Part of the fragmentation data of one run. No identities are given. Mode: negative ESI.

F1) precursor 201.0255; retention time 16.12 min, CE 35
HIGH [>50%]: 59.0135
LOW [<10%]: 53.9089,115.9822,150.1256,187.9772

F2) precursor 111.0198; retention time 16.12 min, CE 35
HIGH [>50%]: 61.0086,105.2853,111.0195
MID [10-50%]: 84.2582

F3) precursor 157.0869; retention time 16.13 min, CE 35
HIGH [>50%]: 59.0135

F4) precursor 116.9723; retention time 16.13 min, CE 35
HIGH [>50%]: 59.0134,73.0290
MID [10-50%]: 53.8922,92.0117,99.9254

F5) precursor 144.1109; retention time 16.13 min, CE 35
HIGH [>50%]: 61.9879,75.0015,109.0244
MID [10-50%]: 52.0020

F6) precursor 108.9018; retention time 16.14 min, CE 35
HIGH [>50%]: 54.7924,55.6179,55.7161,64.5010,67.2034,73.7607,85.4011,87.8946,97.9200

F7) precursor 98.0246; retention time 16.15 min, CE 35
HIGH [>50%]: 51.6855,58.2907,62.1142,75.8682,78.1522,78.1581,81.3917,88.5705,89.0475

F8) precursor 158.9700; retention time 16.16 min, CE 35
HIGH [>50%]: 59.0135
LOW [<10%]: 60.0167,61.0175

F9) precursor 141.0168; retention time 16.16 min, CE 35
HIGH [>50%]: 59.0135

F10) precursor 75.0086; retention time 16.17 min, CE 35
HIGH [>50%]: 51.1328,75.0084
MID [10-50%]: 51.0028,51.0890,51.1155,51.4678,66.2278,73.1752

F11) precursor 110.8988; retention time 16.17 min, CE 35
HIGH [>50%]: 51.0532,55.6534,63.2534,95.8832,99.8451

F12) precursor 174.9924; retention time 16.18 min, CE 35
HIGH [>50%]: 59.0135
MID [10-50%]: 59.8850,63.3745,75.5028,93.9257,99.2295,101.5804,159.8619

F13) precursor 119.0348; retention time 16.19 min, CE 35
HIGH [>50%]: 59.0135

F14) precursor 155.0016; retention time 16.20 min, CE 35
HIGH [>50%]: 59.0135

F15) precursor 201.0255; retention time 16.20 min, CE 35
HIGH [>50%]: 59.0135
LOW [<10%]: 58.8953,65.6771,68.7748,74.4393,97.8863,102.6971,115.1670

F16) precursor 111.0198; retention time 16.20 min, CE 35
HIGH [>50%]: 93.6132,111.0193
MID [10-50%]: 57.7792

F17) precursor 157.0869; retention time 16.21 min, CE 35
HIGH [>50%]: 59.0135

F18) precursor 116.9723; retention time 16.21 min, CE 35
HIGH [>50%]: 59.0134,73.0289,75.0082
MID [10-50%]: 102.1331

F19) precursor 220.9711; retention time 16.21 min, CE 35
HIGH [>50%]: 59.0134,104.9359,149.9805,150.0176
MID [10-50%]: 53.9123,72.0372

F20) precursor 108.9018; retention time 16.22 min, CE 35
HIGH [>50%]: 51.0038,53.0457,67.0361,70.0110

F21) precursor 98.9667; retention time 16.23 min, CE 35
HIGH [>50%]: 60.9928
MID [10-50%]: 50.3637,59.0134,60.4525,63.9110,89.4875

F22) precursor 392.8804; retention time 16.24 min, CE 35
HIGH [>50%]: 59.0134
MID [10-50%]: 60.0520,83.0486,120.0113,156.9906,225.9903,297.0553,350.2847

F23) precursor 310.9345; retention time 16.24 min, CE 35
HIGH [>50%]: 59.0133
MID [10-50%]: 71.8834,111.9016,115.0608,145.8613,192.9929,207.8215,307.2322

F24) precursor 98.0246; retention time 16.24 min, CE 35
HIGH [>50%]: 51.1232,52.2360,52.8808,56.4774,73.1533,73.2678,84.4142,89.1942

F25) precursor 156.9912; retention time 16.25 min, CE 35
HIGH [>50%]: 59.0135

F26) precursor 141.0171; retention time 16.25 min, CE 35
HIGH [>50%]: 59.0135

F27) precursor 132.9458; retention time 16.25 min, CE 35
HIGH [>50%]: 59.0135
MID [10-50%]: 53.1145,63.4231,64.8746,71.4533,99.3154,107.7551,118.5884

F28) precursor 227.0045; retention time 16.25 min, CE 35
HIGH [>50%]: 59.0135
MID [10-50%]: 166.9832
LOW [<10%]: 128.8273,148.9725

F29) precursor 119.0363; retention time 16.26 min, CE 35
HIGH [>50%]: 59.0135

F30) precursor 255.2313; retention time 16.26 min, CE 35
HIGH [>50%]: 59.0135,255.2325
LOW [<10%]: 60.0168,156.9900

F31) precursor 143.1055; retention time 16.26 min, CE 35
HIGH [>50%]: 59.0135
MID [10-50%]: 143.1073
LOW [<10%]: 53.5934,70.5972,80.9163,102.6187

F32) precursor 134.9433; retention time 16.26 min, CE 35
HIGH [>50%]: 59.0134
MID [10-50%]: 62.0895,63.9077,88.9023,92.0250

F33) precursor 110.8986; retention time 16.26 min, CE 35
HIGH [>50%]: 55.7864,56.7430,61.4957,66.4517,78.3019,79.8429,108.4948

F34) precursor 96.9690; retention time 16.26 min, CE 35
HIGH [>50%]: 60.9928,78.9587
MID [10-50%]: 53.5914,53.7388,54.6843,66.1269,73.3779,81.8290
LOW [<10%]: 68.3610,83.6613

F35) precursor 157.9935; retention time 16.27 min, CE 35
HIGH [>50%]: 59.0135
MID [10-50%]: 60.0168

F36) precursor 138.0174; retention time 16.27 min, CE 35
HIGH [>50%]: 108.0212,138.0193
LOW [<10%]: 65.0270,87.9351,91.8990

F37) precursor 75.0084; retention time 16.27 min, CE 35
HIGH [>50%]: 75.0082
MID [10-50%]: 50.7264,50.9910,58.8116,64.1863,69.8006

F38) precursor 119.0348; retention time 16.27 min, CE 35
HIGH [>50%]: 59.0135

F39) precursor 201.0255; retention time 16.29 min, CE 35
HIGH [>50%]: 59.0135
LOW [<10%]: 81.0907,85.9096,176.9899

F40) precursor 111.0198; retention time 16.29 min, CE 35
HIGH [>50%]: 52.7629,55.7554,56.3884,69.5495,80.4283,108.8451,111.0193

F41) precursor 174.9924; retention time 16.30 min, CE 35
HIGH [>50%]: 59.0135
MID [10-50%]: 53.9017,55.9620,63.9253,64.9215,106.8856,157.1024

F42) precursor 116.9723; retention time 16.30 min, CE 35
HIGH [>50%]: 59.0134,73.0290
MID [10-50%]: 51.3620,53.4110,53.5199,73.6975,110.0757

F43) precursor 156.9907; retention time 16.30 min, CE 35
HIGH [>50%]: 59.0135

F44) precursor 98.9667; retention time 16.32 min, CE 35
HIGH [>50%]: 59.0134,60.9926
MID [10-50%]: 54.0313,55.5229,63.4392,63.4487,65.4434,90.1448

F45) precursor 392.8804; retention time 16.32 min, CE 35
HIGH [>50%]: 59.0134,156.9900
MID [10-50%]: 77.0937,86.9276,111.0141,195.9960,199.2374,293.1857,359.3387,377.0562

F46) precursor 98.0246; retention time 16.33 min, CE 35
HIGH [>50%]: 51.3479,51.4101,52.8215,52.8614,55.7702,58.5695,60.6236,61.9922,81.5030,91.9760

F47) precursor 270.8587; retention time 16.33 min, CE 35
HIGH [>50%]: 59.0133,179.7912,188.8479,191.1039,194.1995,254.3067

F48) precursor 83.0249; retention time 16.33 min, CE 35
HIGH [>50%]: 50.9111,54.2221,80.5825,83.0245

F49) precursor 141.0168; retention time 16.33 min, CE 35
HIGH [>50%]: 59.0135

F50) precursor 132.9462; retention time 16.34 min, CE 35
HIGH [>50%]: 59.0136
MID [10-50%]: 77.0124,95.0164,101.9532

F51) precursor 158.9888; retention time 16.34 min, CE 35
HIGH [>50%]: 59.0135
LOW [<10%]: 61.0176

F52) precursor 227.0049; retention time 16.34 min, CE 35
HIGH [>50%]: 59.0135
MID [10-50%]: 148.9727,166.9831

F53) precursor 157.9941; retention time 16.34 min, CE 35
HIGH [>50%]: 59.0135
MID [10-50%]: 60.0168

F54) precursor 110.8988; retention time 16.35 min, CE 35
HIGH [>50%]: 62.0690,63.3965,65.4417,66.2822,78.6808,85.1253,93.0370,95.6442

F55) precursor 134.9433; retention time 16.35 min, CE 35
HIGH [>50%]: 59.0133
MID [10-50%]: 58.0108,63.0046,68.0626,76.9092,103.0388

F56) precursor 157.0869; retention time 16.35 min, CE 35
HIGH [>50%]: 59.0135

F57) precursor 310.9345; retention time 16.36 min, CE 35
HIGH [>50%]: 59.0134,105.0306,128.8490,150.0059
MID [10-50%]: 104.1056,126.0554,233.7304

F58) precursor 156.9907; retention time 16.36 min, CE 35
HIGH [>50%]: 59.0135

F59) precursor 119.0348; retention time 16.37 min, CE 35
HIGH [>50%]: 59.0135

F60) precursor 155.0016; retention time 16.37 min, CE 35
HIGH [>50%]: 59.0135

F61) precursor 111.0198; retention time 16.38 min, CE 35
HIGH [>50%]: 61.0421,62.0398,111.0196

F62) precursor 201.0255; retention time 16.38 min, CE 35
HIGH [>50%]: 59.0135
LOW [<10%]: 81.9678,84.0477,91.0318,201.0256

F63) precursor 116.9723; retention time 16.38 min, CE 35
HIGH [>50%]: 59.0134,73.0290
MID [10-50%]: 63.3788,68.3328,72.1578,75.0083,75.6013

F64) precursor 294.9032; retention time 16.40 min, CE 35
HIGH [>50%]: 59.0135
MID [10-50%]: 88.9174,96.1139,142.1551,184.1095,247.7607,268.8331

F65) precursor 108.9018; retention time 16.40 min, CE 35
HIGH [>50%]: 53.3162,66.1322,74.8985,98.8207

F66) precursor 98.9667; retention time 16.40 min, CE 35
HIGH [>50%]: 60.9926
MID [10-50%]: 52.5297,56.1433,58.1293,59.0134,59.6003,93.7623

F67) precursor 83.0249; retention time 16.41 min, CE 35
HIGH [>50%]: 63.2073,66.3393,67.0535,68.9761,71.4118,72.0195,74.3122,76.8662,80.6136

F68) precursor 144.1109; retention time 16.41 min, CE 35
HIGH [>50%]: 61.9880
MID [10-50%]: 58.6225,59.0133,66.8676,91.4395,99.7467,107.8188,109.4234,119.7614,140.2544

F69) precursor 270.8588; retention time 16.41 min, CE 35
HIGH [>50%]: 59.0134,70.0110,144.0173,158.0055,214.9333,222.7456,242.1698

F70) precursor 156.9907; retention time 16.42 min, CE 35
HIGH [>50%]: 59.0135

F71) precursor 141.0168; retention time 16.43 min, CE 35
HIGH [>50%]: 59.0135

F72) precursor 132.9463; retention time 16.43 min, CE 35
HIGH [>50%]: 59.0135
MID [10-50%]: 59.6026,93.7695,105.5090

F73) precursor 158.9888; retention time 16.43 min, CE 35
HIGH [>50%]: 59.0135
LOW [<10%]: 60.0168,61.0176

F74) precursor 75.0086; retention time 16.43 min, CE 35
HIGH [>50%]: 75.0082
MID [10-50%]: 51.8115,55.7148,58.5354,67.9836,71.2596

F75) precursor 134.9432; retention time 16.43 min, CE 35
HIGH [>50%]: 59.0134
MID [10-50%]: 59.9662

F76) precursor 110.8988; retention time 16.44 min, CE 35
HIGH [>50%]: 52.0153,52.8908,58.1873,64.2114,65.6272,75.4166,79.3167,81.1577,82.8945,90.3864

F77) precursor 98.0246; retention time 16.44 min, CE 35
HIGH [>50%]: 53.6162,58.0939,69.7456,76.4440,89.7895,98.0244

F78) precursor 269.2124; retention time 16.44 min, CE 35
HIGH [>50%]: 173.5554,269.2111
MID [10-50%]: 50.2475,65.3328,106.8004,107.9837,119.7876,149.7857,255.5066,256.3830

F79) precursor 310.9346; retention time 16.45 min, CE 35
HIGH [>50%]: 59.0134
MID [10-50%]: 76.0292,137.1448,149.9902,150.0028,177.1348,237.7709,269.7581

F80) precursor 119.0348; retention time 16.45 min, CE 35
HIGH [>50%]: 59.0135

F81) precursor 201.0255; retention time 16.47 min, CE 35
HIGH [>50%]: 59.0135
LOW [<10%]: 126.1246,131.0096,138.9514,168.7985

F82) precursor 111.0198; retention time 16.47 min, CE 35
HIGH [>50%]: 111.0194
MID [10-50%]: 57.3966,68.9226,86.6910,107.0460

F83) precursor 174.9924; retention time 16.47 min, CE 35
HIGH [>50%]: 59.0135
MID [10-50%]: 92.0103,132.9810,160.9520

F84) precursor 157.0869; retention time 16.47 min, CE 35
HIGH [>50%]: 59.0135

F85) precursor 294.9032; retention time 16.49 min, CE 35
HIGH [>50%]: 59.0135
MID [10-50%]: 69.4366,86.7474,92.1328,95.5971,179.8287,249.3315
LOW [<10%]: 107.7118,158.5173,257.5615

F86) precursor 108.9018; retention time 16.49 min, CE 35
HIGH [>50%]: 55.7134,60.2271,76.8047,89.7457

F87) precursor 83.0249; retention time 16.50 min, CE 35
HIGH [>50%]: 50.2583,53.7834,54.2927,56.8078,63.2221,72.3446,80.6419,83.0246

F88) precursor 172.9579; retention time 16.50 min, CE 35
HIGH [>50%]: 154.9470
MID [10-50%]: 59.0134,59.9478,60.4578,70.5161,71.5673,72.5337,75.1538,97.2238,123.2207

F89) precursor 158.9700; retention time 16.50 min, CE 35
HIGH [>50%]: 59.0135
LOW [<10%]: 61.0176

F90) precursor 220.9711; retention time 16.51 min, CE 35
HIGH [>50%]: 59.0134
MID [10-50%]: 51.0142,53.0506,82.0170,95.9099,148.0521,149.9882,150.0068,204.2366,205.1229

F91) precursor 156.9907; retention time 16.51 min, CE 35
HIGH [>50%]: 59.0135

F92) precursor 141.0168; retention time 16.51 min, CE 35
HIGH [>50%]: 59.0135

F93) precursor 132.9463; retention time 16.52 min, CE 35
HIGH [>50%]: 59.0135
MID [10-50%]: 50.2500,55.3669,70.7653,75.0337,105.6318,117.2027

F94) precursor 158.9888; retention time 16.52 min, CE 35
HIGH [>50%]: 59.0135
LOW [<10%]: 61.0175

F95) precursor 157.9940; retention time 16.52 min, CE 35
HIGH [>50%]: 59.0135
MID [10-50%]: 60.0168

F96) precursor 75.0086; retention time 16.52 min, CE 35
HIGH [>50%]: 66.1752,66.6861

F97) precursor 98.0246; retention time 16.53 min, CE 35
HIGH [>50%]: 50.8850,54.6490,55.2309,60.1846,69.8567,92.9882

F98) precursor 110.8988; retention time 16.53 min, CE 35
HIGH [>50%]: 58.1460,63.4412,72.5140,72.8469,99.2245

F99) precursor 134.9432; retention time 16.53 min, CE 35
HIGH [>50%]: 59.0135
MID [10-50%]: 53.9837,119.0958

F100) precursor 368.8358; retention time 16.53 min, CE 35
HIGH [>50%]: 116.9719,132.9457,149.9829,150.0019,150.0080,332.1946,347.9267

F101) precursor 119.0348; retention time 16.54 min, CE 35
HIGH [>50%]: 59.0135

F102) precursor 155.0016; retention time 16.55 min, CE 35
HIGH [>50%]: 59.0135

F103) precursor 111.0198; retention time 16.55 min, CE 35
HIGH [>50%]: 111.0197
MID [10-50%]: 58.8932,59.0405,65.0306,88.9544,99.8917,101.0297

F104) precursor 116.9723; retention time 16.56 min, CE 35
HIGH [>50%]: 59.0134
MID [10-50%]: 61.0309,73.0291,99.9251

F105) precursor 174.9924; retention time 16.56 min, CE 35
HIGH [>50%]: 59.0135
MID [10-50%]: 67.3183,71.8427,89.7721

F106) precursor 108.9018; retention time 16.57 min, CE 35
HIGH [>50%]: 50.7474,54.1885,59.2857,67.0297,83.6545,95.5670,101.9350

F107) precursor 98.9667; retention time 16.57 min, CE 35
HIGH [>50%]: 60.9926
MID [10-50%]: 59.0133,68.4539,70.7533,76.3966,82.0656

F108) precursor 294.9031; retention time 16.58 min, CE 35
HIGH [>50%]: 59.0135
MID [10-50%]: 51.9929,142.9252,155.8063,162.8792

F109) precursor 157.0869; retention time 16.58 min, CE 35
HIGH [>50%]: 59.0135

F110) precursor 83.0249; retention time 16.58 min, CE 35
HIGH [>50%]: 53.8162,55.7594,57.6166,63.3737,81.0887

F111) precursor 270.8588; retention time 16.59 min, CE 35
HIGH [>50%]: 101.0553,149.9993,150.0058,168.9665

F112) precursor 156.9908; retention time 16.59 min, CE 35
HIGH [>50%]: 59.0135

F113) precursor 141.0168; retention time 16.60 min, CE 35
HIGH [>50%]: 59.0135

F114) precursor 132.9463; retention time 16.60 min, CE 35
HIGH [>50%]: 59.0135
MID [10-50%]: 51.2221,53.5449,55.4313,56.8325,69.8024,72.6959,76.5035,76.7017,92.3271

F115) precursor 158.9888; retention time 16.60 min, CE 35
HIGH [>50%]: 59.0135
LOW [<10%]: 60.0168,61.0176

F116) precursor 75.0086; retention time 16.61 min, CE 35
HIGH [>50%]: 57.6460,75.0082
MID [10-50%]: 51.7842,54.0535,60.0783,66.3365,66.6563,68.8246,69.4228

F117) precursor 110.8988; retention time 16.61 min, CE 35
HIGH [>50%]: 50.3855,53.4805,55.7259,59.7869,65.7867,88.8231,104.1984

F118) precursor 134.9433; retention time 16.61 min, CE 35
HIGH [>50%]: 59.0134
MID [10-50%]: 52.9161,54.9096,92.0250,94.9756,111.1329,119.1432,133.1354

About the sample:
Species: Vibrio cholerae
Acquired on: Thermo Fusion Orbitrap
Run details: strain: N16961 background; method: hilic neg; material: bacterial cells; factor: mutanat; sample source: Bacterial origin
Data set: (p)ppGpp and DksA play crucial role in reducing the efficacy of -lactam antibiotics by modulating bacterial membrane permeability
